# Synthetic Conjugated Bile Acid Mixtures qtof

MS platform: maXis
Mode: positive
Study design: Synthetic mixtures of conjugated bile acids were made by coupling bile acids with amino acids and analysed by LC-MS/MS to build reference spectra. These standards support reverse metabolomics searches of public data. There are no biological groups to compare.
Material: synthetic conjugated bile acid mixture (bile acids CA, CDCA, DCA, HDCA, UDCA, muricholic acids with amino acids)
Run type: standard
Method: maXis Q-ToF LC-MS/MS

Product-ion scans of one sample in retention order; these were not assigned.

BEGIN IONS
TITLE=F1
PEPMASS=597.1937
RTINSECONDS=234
180.1121 7
197.1324 8
203.0723 9
231.1157 14
271.0807 10
275.0428 84
275.1796 10
276.0482 31
301.1032 8
321.0847 100
411.1487 8
494.3366 8
536.7711 9
584.3979 9
END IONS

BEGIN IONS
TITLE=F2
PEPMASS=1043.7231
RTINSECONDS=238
133.0611 5
470.2916 6
485.3779 4
487.3185 15
488.3214 6
503.3867 10
504.3907 4
505.3285 16
506.3294 6
521.3958 100
522.3990 35
523.3384 29
523.4012 5
524.3415 9
END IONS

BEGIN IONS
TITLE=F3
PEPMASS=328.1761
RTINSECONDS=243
81.0670 31
119.0856 39
135.1158 35
147.1168 28
155.0177 100
161.1329 88
184.0461 22
208.0471 43
211.0098 35
228.0353 25
237.0200 36
254.0515 32
271.0791 59
317.0794 25
END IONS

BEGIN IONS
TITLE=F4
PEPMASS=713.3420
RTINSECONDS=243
95.0881 8
189.0896 11
253.0117 8
265.0729 10
268.1114 9
340.1552 9
484.2964 9
559.3325 8
669.3378 10
686.3096 9
696.0851 8
699.4304 11
711.4813 9
713.3391 100
END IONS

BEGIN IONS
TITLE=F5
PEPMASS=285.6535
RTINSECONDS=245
95.0831 49
143.9995 73
162.0093 66
192.0149 43
206.1146 70
211.1568 42
222.1233 66
224.1258 79
231.1228 50
234.1404 43
237.1440 44
249.1382 100
268.1423 63
283.1486 47
END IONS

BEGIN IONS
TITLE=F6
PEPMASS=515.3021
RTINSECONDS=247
106.0484 19
128.0345 9
147.0759 7
337.2552 22
413.2694 43
431.2797 25
442.2937 7
456.3061 20
460.3068 17
461.3080 8
483.3309 7
500.2990 100
501.3029 25
504.2521 6
END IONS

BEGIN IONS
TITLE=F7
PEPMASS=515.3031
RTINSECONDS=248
106.0483 13
128.0305 12
130.0519 19
147.0782 13
319.2444 20
337.2574 28
413.2718 24
431.2816 33
432.2712 10
456.3105 14
461.3217 12
483.3264 28
500.3017 100
501.3033 36
END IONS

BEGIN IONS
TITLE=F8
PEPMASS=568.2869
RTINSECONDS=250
116.9918 7
129.1107 5
175.1110 10
178.0093 6
214.1692 4
453.2552 26
454.2714 8
470.2917 7
513.3283 6
550.2665 8
565.4111 12
566.3500 5
566.3998 9
568.2833 100
END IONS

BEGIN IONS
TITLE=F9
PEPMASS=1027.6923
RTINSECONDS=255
129.0665 11
147.0772 14
339.2711 14
468.3132 4
471.3242 8
485.3390 91
486.3410 27
489.3340 7
503.3488 82
504.3515 23
507.3441 7
521.3589 100
522.3624 30
523.3644 5
END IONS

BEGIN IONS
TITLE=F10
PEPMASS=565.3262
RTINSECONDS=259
147.1147 6
175.1154 6
185.0326 6
188.0378 12
452.3272 5
488.2636 5
498.3190 7
499.3186 6
547.3120 5
553.3110 5
562.3261 32
563.3231 15
563.4124 15
565.3235 100
END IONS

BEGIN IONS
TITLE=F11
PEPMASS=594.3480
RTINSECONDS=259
116.0683 9
175.1192 16
185.0581 9
219.1126 9
230.1427 9
480.2901 8
498.2994 15
524.3035 18
527.3130 14
551.3356 10
552.3554 11
555.8046 9
591.4059 9
594.3455 100
END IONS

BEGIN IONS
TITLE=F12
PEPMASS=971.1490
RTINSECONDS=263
444.3123 35
445.3167 13
462.3234 47
463.3260 13
464.3268 4
480.3344 29
481.3350 10
502.3146 100
503.3197 33
504.3203 7
END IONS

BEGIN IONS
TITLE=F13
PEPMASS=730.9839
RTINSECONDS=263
106.0494 5
321.2591 5
339.2695 12
444.3128 57
445.3145 13
446.3230 4
462.3229 24
463.3259 9
464.3295 4
480.3377 5
484.3103 5
502.3136 100
503.3189 35
504.3149 5
END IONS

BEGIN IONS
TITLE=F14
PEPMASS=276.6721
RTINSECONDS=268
107.0852 10
134.0593 11
135.0457 31
135.1173 7
136.0475 10
139.0396 18
145.1023 8
147.1145 7
152.0706 100
159.1167 8
162.0580 7
163.0415 14
175.1141 6
180.0661 7
END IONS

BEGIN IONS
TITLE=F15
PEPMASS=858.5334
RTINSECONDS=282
198.0785 22
321.2599 4
339.2708 14
340.2741 4
536.3381 100
537.3416 34
538.3445 8
554.3481 57
555.3510 22
556.3555 5
572.3592 15
573.3626 5
END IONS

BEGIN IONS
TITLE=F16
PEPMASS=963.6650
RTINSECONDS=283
152.0712 5
198.0782 38
199.0823 3
321.2616 6
339.2708 19
340.2735 5
536.3383 100
537.3409 32
538.3488 5
554.3475 41
555.3521 14
572.3574 6
END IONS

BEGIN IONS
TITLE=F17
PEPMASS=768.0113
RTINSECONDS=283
198.0778 24
280.1189 3
321.2601 5
339.2707 16
340.2713 5
536.3375 100
537.3395 35
538.3455 8
554.3486 51
555.3478 22
556.3568 5
572.3583 15
573.3619 5
END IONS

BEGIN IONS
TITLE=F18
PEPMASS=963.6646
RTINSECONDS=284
152.0716 4
198.0783 33
321.2587 9
339.2715 23
340.2752 4
536.3376 100
537.3414 29
538.3414 8
554.3478 46
555.3500 17
572.3577 8
END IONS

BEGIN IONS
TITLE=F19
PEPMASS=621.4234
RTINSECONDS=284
182.0942 19
228.1007 54
393.9749 14
415.9765 7
475.9937 10
477.9877 13
531.3917 100
532.3941 37
540.0089 44
558.0173 18
600.3688 9
618.3774 36
619.3799 13
621.4230 53
END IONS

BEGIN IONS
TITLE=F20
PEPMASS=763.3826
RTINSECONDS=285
160.0627 17
254.0495 17
321.2625 20
339.2750 65
343.0639 18
343.0959 60
389.1037 100
390.1086 19
426.3044 25
444.3123 18
709.3482 17
727.3658 26
728.3641 23
746.3703 13
END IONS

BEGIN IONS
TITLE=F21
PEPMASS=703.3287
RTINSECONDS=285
178.0014 19
192.0342 30
194.0500 20
267.0106 25
267.0498 23
313.0548 100
314.0560 14
315.0517 15
337.2555 32
474.2682 42
475.2713 12
476.2846 13
649.2936 11
667.3033 23
END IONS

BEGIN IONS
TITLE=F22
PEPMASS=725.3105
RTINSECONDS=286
290.0203 2
292.9093 2
335.0344 9
337.0330 2
413.2626 5
414.2800 2
431.2831 2
500.3011 12
501.3037 5
534.2850 4
535.2892 2
607.2800 2
707.3145 2
725.3108 100
END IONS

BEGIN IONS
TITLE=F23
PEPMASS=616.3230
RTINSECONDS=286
156.0784 9
175.1201 7
182.0927 45
183.0983 8
228.0992 100
229.1063 9
351.9557 8
477.9837 8
531.3903 64
540.0125 34
558.0226 16
582.3502 15
600.3640 41
616.3237 47
END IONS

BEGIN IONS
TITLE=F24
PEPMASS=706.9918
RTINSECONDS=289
90.0527 3
313.0532 7
321.2621 4
339.2711 8
428.3183 52
429.3200 17
446.3297 17
447.3301 6
486.3198 100
487.3229 26
488.3305 6
END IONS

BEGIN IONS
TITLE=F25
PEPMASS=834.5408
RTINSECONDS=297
182.0830 24
321.2603 6
339.2706 17
340.2739 5
520.3429 100
521.3466 36
522.3493 8
538.3536 57
539.3566 19
540.3608 5
556.3632 10
557.3671 4
END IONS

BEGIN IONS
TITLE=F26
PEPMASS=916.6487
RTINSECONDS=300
118.0861 43
337.2563 13
355.2672 6
454.3326 36
455.3393 9
472.3433 100
473.3455 29
474.3454 5
490.3529 34
491.3581 10
508.3638 16
509.3592 4
601.3813 3
END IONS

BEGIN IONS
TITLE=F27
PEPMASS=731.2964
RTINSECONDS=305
84.0424 6
269.9837 8
285.0464 5
357.0189 5
437.2820 6
506.2796 31
507.2902 23
527.1932 5
532.2996 8
534.3264 6
572.2423 25
573.2554 10
685.2567 12
731.2985 100
END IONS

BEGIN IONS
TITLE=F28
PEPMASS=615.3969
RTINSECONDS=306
119.0879 2
164.0694 2
215.1875 2
225.0706 2
228.1135 2
241.1203 2
274.0390 1
497.3745 13
498.3819 6
517.2582 1
533.7065 2
613.1748 1
613.3552 2
615.3989 100
END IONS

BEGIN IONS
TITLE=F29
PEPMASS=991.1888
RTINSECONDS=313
454.3335 30
455.3391 8
472.3438 47
473.3484 15
474.3474 4
490.3545 50
491.3600 14
512.3353 100
513.3392 29
514.3420 6
END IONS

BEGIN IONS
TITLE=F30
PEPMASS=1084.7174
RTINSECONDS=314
188.0726 11
205.0995 60
454.3330 63
455.3382 17
472.3439 55
473.3480 16
490.3528 23
541.3428 26
559.3531 100
560.3561 35
577.3640 65
578.3668 21
595.3737 43
596.3770 17
END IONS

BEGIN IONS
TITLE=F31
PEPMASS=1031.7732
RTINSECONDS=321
357.2814 100
358.2847 27
359.2896 4
375.2916 13
376.2956 4
456.3494 34
457.3522 10
474.3596 45
475.3631 14
492.3698 41
493.3731 12
785.5914 5
786.5964 3
END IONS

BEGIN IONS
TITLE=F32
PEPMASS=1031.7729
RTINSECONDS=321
339.2698 3
357.2813 100
358.2842 27
359.2879 4
375.2918 12
376.2952 3
456.3489 34
457.3531 10
474.3596 46
475.3627 14
492.3699 39
493.3727 13
785.5900 6
END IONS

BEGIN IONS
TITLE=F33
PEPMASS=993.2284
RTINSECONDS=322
357.2814 89
358.2848 22
359.2860 4
375.2919 10
415.2837 100
416.2870 23
417.2899 4
600.4376 5
600.9364 3
807.5732 8
808.5760 4
END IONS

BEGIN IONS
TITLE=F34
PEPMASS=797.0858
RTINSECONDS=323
339.2693 4
357.2803 100
358.2847 15
359.2957 4
397.2702 4
415.2824 96
416.2896 28
417.2871 6
END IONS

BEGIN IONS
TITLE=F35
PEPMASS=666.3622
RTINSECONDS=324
136.0748 5
183.0797 2
227.1051 9
246.0717 3
273.1143 4
292.0830 10
337.2795 1
357.2784 2
358.2862 2
449.2578 1
502.3385 2
530.3251 1
546.3210 3
666.3602 100
END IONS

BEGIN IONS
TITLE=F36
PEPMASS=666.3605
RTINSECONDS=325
86.0941 3
111.0547 2
136.0763 6
199.0729 4
201.0907 2
227.1050 13
247.0589 2
273.1114 8
292.0827 15
293.0843 3
357.2794 3
415.2817 2
544.3633 3
666.3622 100
END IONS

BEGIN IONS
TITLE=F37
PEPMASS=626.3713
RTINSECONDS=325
159.0774 12
175.1477 6
224.0945 13
270.1015 21
339.2678 7
357.2819 8
431.2408 8
450.2611 6
478.9890 10
539.9988 6
541.0106 14
622.0267 8
623.0327 100
624.0368 33
END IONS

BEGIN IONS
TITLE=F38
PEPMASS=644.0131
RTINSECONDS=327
109.1011 14
133.0997 22
147.1218 16
161.1355 27
177.1335 20
224.0975 30
258.1937 14
270.0991 100
271.1013 24
321.2645 39
339.2729 54
449.2645 14
544.3602 18
608.3633 29
END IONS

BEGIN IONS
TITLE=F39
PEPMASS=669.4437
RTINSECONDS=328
132.1046 15
136.0759 100
137.0778 10
292.0815 15
339.2705 8
357.2800 9
502.3264 9
521.3429 14
526.3482 9
536.3255 9
538.3591 16
548.3374 8
666.3605 27
667.3596 19
END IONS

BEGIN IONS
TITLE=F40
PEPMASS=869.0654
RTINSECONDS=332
188.0728 8
205.0995 30
206.1027 4
321.2603 6
339.2713 18
340.2744 5
543.3588 100
544.3620 39
545.3659 8
561.3693 79
562.3723 29
563.3758 7
579.3799 30
580.3828 12
END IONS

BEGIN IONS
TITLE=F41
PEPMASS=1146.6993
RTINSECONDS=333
194.0512 11
205.0989 28
339.2702 24
532.3100 27
533.3105 11
543.3589 100
544.3618 35
545.3691 9
550.3203 14
561.3686 80
562.3743 31
579.3775 23
580.3812 12
601.3594 16
END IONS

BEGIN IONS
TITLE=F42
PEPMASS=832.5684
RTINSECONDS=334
188.0724 12
205.0998 36
321.2622 8
339.2716 19
340.2743 6
470.3641 14
488.3748 6
543.3583 100
544.3624 39
545.3667 8
561.3692 78
562.3738 21
579.3790 25
580.3828 11
END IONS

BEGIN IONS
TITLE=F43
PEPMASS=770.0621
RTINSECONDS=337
132.1030 7
339.2697 9
470.3649 53
471.3669 21
472.3682 4
488.3749 24
489.3795 9
528.3668 100
529.3711 34
530.3732 6
END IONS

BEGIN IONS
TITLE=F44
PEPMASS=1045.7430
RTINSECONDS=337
132.1026 10
166.0876 27
321.2607 10
339.2716 25
470.3648 67
471.3689 24
488.3740 36
489.3790 11
504.3489 100
505.3511 33
506.3551 8
522.3575 46
523.3604 16
528.3659 18
END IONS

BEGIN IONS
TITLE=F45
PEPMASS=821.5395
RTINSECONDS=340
120.0802 4
166.0873 14
321.2589 4
339.2701 11
504.3489 46
505.3530 20
506.3538 4
522.3591 23
523.3635 10
540.3678 3
562.3510 100
563.3547 35
564.3585 7
END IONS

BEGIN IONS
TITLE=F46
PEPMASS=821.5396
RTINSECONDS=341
166.0883 15
321.2603 3
339.2708 10
504.3482 50
505.3513 15
522.3586 23
523.3611 7
562.3513 100
563.3541 37
564.3550 6
END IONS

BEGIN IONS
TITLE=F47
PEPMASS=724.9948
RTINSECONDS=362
148.0438 13
176.0396 6
194.0534 5
321.2592 22
322.2633 9
339.2702 100
340.2733 24
357.2805 12
358.2796 5
471.3583 11
472.3621 7
489.3681 8
532.3092 21
533.3068 6
END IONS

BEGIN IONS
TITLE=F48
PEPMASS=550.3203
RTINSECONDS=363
95.0830 20
125.0969 19
148.0453 41
159.1179 38
161.1330 33
187.1495 23
194.0510 23
211.1520 32
239.1879 33
241.1982 28
321.2605 100
339.2732 90
340.2772 21
357.2805 24
END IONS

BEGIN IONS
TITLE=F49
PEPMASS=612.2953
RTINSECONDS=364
91.0119 2
100.0748 2
148.9621 6
191.9758 3
193.9711 3
238.0116 10
251.1294 3
314.0862 2
437.2683 5
494.2698 8
565.5715 3
566.2540 63
567.2554 15
612.2941 100
END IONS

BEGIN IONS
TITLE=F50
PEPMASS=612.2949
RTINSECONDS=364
142.0869 3
166.9719 4
175.1122 3
191.9700 11
200.9536 3
201.1310 4
238.0182 14
239.0046 3
240.0145 3
455.2445 4
566.2524 67
567.2505 24
568.2675 11
612.2962 100
END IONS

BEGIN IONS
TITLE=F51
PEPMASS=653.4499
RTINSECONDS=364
120.0804 100
232.0589 6
257.2102 5
279.1729 5
339.2794 7
369.2860 7
458.3412 18
471.3557 5
476.3565 5
477.3632 6
487.3541 6
504.3471 17
522.3643 7
523.3596 6
END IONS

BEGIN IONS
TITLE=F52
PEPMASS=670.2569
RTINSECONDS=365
81.0724 9
150.0578 7
156.9914 7
222.1271 9
322.8904 7
339.2668 7
453.9829 8
549.3478 7
566.2555 15
567.2418 8
588.2569 8
612.2935 100
613.3019 39
614.2923 23
END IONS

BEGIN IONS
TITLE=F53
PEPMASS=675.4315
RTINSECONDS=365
123.0428 7
175.1256 7
196.8688 8
200.9541 11
348.1653 6
356.9240 7
396.3069 14
469.9544 6
562.3434 29
566.2549 10
612.2917 44
614.3041 12
672.2433 8
675.4356 100
END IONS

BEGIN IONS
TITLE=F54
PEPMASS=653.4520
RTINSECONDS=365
99.0437 8
111.0870 7
115.0777 6
120.0810 100
175.0331 6
257.1931 6
295.2491 6
307.1537 6
458.3378 17
476.3438 16
486.3589 8
522.3574 9
560.3365 18
592.3600 7
END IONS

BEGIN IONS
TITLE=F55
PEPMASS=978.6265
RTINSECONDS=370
152.0742 29
198.0782 37
337.2542 55
506.3246 51
534.3240 37
552.3356 100
553.3331 29
570.3456 29
888.5787 44
906.5870 62
907.5931 32
925.6002 19
939.6385 30
960.6285 18
END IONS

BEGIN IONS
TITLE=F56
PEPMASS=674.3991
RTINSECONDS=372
156.0798 10
182.0934 48
184.1109 9
228.0991 100
229.1001 8
339.2609 8
376.1622 9
444.3197 12
566.3624 20
567.3875 9
583.3697 57
584.3684 61
585.3750 23
674.3952 17
END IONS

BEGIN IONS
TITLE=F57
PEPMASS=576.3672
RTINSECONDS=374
135.1258 4
146.0610 3
159.0909 5
175.1156 4
188.0753 13
205.0997 12
206.0995 5
293.2206 4
336.0972 4
339.2724 10
442.2234 4
543.3538 13
544.3688 5
576.3677 100
END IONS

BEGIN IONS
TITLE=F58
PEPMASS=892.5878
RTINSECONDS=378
321.2592 7
339.2714 6
484.2962 6
485.3749 18
500.2982 40
503.3810 7
519.3909 7
823.6404 9
841.6350 13
842.6561 8
859.6520 17
860.6653 8
877.6623 11
892.5863 100
END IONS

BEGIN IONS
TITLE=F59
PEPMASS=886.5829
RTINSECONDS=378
321.2577 26
337.2530 29
339.2702 100
340.2732 24
442.2798 21
458.2740 27
460.2886 83
461.2928 22
476.2836 28
477.2886 15
500.3095 20
814.5415 26
815.5328 17
832.5508 25
END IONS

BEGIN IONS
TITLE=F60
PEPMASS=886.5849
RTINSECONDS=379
122.0257 18
319.2450 13
321.2631 15
337.2572 22
339.2713 100
340.2712 17
458.2766 40
459.2774 24
460.2880 47
461.2953 12
476.2867 49
477.2778 17
814.5336 13
832.5446 17
END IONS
